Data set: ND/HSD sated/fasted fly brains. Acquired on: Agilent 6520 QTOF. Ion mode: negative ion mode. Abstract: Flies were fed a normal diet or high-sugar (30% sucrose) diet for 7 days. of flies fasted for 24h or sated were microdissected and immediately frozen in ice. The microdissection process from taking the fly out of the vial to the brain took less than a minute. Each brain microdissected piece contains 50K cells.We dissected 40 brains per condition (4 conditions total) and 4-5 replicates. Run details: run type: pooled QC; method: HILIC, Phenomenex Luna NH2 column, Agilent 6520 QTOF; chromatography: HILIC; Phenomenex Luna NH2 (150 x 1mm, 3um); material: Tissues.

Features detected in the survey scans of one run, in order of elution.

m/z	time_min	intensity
247.055	32.73	1.0e3
710.973	32.73	7.2e2
176.927	32.75	7.6e2
398.862	32.76	1.9e3
358.879	32.76	9.2e2
247.050	32.76	9.1e2
578.813	32.78	1.1e3
212.911	32.78	6.8e2
364.889	32.80	8.4e2
356.990	32.83	7.6e2
253.021	32.86	8.0e2
723.981	32.88	8.6e2
212.914	32.88	7.8e2
330.915	32.88	6.8e2
293.891	32.90	9.2e2
259.920	32.91	8.1e2
535.808	32.95	1.1e3
691.978	33.03	1.6e3
984.005	33.03	1.3e3
1031.982	33.03	1.1e3
807.992	33.03	1.1e3
455.830	33.03	8.4e2
412.823	33.05	1.4e3
115.077	33.05	8.5e2
194.936	33.10	1.5e3
1030.012	33.10	9.9e2
294.890	33.11	8.9e2
265.148	33.13	7.9e2
552.818	33.21	1.0e3
150.934	33.25	9.9e2
412.824	33.26	1.5e3
578.821	33.28	7.2e2
115.076	33.33	9.0e2
176.929	33.33	8.2e2
337.900	33.35	2.1e3
196.903	33.40	6.8e2
294.889	33.41	8.9e2
723.484	33.41	8.9e2
458.832	33.41	7.9e2
114.926	33.41	7.1e2
